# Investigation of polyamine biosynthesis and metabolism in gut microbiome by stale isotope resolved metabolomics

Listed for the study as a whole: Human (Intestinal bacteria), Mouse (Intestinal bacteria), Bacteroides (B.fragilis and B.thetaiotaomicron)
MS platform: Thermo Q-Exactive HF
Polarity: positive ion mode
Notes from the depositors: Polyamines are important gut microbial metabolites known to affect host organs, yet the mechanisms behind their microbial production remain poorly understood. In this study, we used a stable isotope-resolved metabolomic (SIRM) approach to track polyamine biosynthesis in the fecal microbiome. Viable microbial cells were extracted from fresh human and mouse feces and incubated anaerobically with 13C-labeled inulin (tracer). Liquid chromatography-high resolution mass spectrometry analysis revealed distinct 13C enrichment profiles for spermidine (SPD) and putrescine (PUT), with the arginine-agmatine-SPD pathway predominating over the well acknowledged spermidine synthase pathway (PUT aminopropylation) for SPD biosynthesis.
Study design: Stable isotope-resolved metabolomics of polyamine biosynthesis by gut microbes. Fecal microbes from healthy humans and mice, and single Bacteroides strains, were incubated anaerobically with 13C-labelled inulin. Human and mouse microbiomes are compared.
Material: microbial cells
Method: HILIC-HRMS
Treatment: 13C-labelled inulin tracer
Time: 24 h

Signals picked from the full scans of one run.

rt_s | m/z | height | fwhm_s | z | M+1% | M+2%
104 | 583.377 | 2.2e5 | 5 | 2 | 47 | -
104 | 685.203 | 2.0e5 | 7 | - | - | -
107 | 133.086 | 1.2e6 | 2 | 1 | 5 | -
107 | 88.076 | 6.1e5 | 13 | - | - | -
110 | 519.404 | 7.2e5 | 11 | 1 | 33 | -
110 | 552.426 | 3.7e5 | 9 | 1 | 31 | -
110 | 536.431 | 2.9e5 | 11 | 1 | 34 | -
110 | 556.459 | 2.4e5 | 9 | - | - | -
110 | 473.362 | 2.0e5 | 10 | - | - | -
111 | 293.191 | 2.7e6 | 13 | 1 | 8 | -
111 | 279.232 | 1.7e6 | 13 | 1 | 19 | -
111 | 283.263 | 1.3e6 | 11 | 1 | 17 | -
111 | 343.284 | 7.6e5 | 12 | 1 | 22 | -
111 | 491.373 | 6.2e5 | 10 | - | - | -
111 | 251.200 | 5.6e5 | 13 | 1 | 19 | -
111 | 554.442 | 5.6e5 | 4 | 1 | 46 | -
111 | 343.199 | 5.5e5 | 13 | 2 | 35 | -
111 | 223.169 | 5.1e5 | 13 | 1 | 15 | -
111 | 526.410 | 4.5e5 | 10 | 1 | 34 | -
111 | 537.415 | 4.2e5 | 9 | 1 | 40 | -
111 | 508.400 | 4.1e5 | 12 | 1 | 36 | -
111 | 277.216 | 3.9e5 | 10 | 1 | 22 | -
111 | 315.204 | 3.5e5 | 15 | - | - | -
111 | 812.564 | 3.4e5 | 12 | - | - | -
111 | 535.399 | 2.8e5 | 10 | - | - | -
111 | 517.389 | 2.8e5 | 9 | 1 | 41 | -
111 | 509.383 | 2.6e5 | 10 | - | - | -
111 | 365.212 | 2.6e5 | 13 | - | - | -
111 | 528.427 | 2.5e5 | 3 | 1 | 46 | -
111 | 469.292 | 2.4e5 | 11 | - | - | -
111 | 493.389 | 2.4e5 | 4 | 1 | 34 | -
111 | 591.461 | 2.2e5 | 6 | 1 | 44 | -
111 | 586.378 | 2.1e5 | 10 | - | - | -
111 | 372.220 | 2.1e5 | 17 | - | - | -
111 | 610.504 | 2.0e5 | 12 | - | - | -
111 | 495.308 | 2.0e5 | 11 | - | - | -
111 | 480.368 | 2.0e5 | 9 | - | - | -
111 | 460.269 | 4.1e5 | 9 | - | - | -
111 | 102.125 | 3.9e5 | 17 | - | - | -
111 | 521.421 | 2.8e5 | 12 | 1 | 42 | -
115 | 299.258 | 1.6e6 | 10 | - | - | -
115 | 474.233 | 6.7e5 | 10 | - | - | -
115 | 316.284 | 6.3e5 | 11 | - | - | -
115 | 465.357 | 2.4e5 | 7 | - | - | -
115 | 325.201 | 2.4e5 | 7 | - | - | -
116 | 293.692 | 8.5e5 | 11 | - | - | -
116 | 300.261 | 3.1e5 | 10 | - | - | -
117 | 460.254 | 1.1e6 | 12 | 1 | 25 | -
117 | 328.212 | 9.9e5 | 8 | 1 | 29 | -
117 | 271.227 | 7.9e5 | 8 | - | - | -
117 | 585.374 | 7.2e5 | 11 | - | - | -
117 | 295.190 | 6.9e5 | 8 | - | - | -
117 | 297.242 | 6.0e5 | 11 | - | - | -
117 | 295.227 | 5.3e5 | 13 | 1 | 22 | -
117 | 798.548 | 4.0e5 | 7 | 1 | 40 | -
117 | 443.323 | 3.7e5 | 9 | 1 | 29 | -
117 | 457.338 | 3.6e5 | 10 | - | - | -
117 | 325.237 | 3.3e5 | 8 | 1 | 22 | -
117 | 313.237 | 3.0e5 | 8 | - | - | -
117 | 336.157 | 3.0e5 | 8 | - | - | -
117 | 288.144 | 2.8e5 | 8 | - | - | -
117 | 281.247 | 2.7e5 | 7 | - | - | -
117 | 463.342 | 2.6e5 | 7 | 1 | 24 | -
117 | 489.357 | 2.5e5 | 10 | - | - | -
117 | 507.368 | 2.2e5 | 5 | - | - | -
117 | 253.216 | 2.1e5 | 5 | - | - | -
117 | 330.264 | 2.0e5 | 8 | - | - | -
117 | 524.394 | 2.0e5 | 6 | 1 | 34 | -
117 | 315.253 | 2.0e5 | 10 | - | - | -
117 | 445.244 | 2.0e5 | 3 | - | - | -
118 | 344.207 | 1.2e6 | 8 | - | - | -
118 | 392.254 | 7.3e5 | 9 | - | - | -
118 | 305.170 | 7.2e5 | 8 | 1 | 17 | -
118 | 239.128 | 5.8e5 | 8 | - | - | -
118 | 246.152 | 4.5e5 | 8 | - | - | -
118 | 309.169 | 3.1e5 | 8 | - | - | -
118 | 267.195 | 2.4e5 | 9 | - | - | -
121 | 429.307 | 2.9e5 | 8 | - | - | -
121 | 358.270 | 1.6e6 | 8 | 1 | 19 | -
121 | 430.243 | 1.7e6 | 10 | - | - | -
121 | 300.199 | 1.6e6 | 11 | 2 | 30 | -
121 | 243.183 | 1.2e6 | 6 | 2 | 30 | -
121 | 391.284 | 1.0e6 | 7 | 1 | 30 | -
121 | 378.238 | 6.4e5 | 6 | - | - | -
121 | 331.204 | 6.0e5 | 6 | - | - | -
121 | 195.138 | 5.9e5 | 5 | 1 | 15 | -
121 | 297.082 | 5.8e5 | 7 | - | - | -
121 | 550.792 | 5.4e5 | 7 | 2 | 62 | -
121 | 384.772 | 5.0e5 | 12 | 2 | 49 | -
121 | 271.178 | 4.3e5 | 3 | 2 | 29 | -
121 | 446.238 | 4.3e5 | 8 | - | - | -
121 | 102.125 | 3.6e5 | 2 | - | - | -
121 | 300.216 | 3.6e5 | 5 | - | - | -
121 | 288.180 | 2.9e5 | 7 | - | - | -
121 | 441.307 | 2.8e5 | 4 | - | - | -
121 | 215.164 | 2.7e5 | 6 | - | - | -
121 | 406.295 | 2.6e5 | 6 | 1 | 26 | -
121 | 332.207 | 2.6e5 | 5 | - | - | -
121 | 330.191 | 2.3e5 | 10 | - | - | -
121 | 300.181 | 2.2e5 | 6 | - | - | -
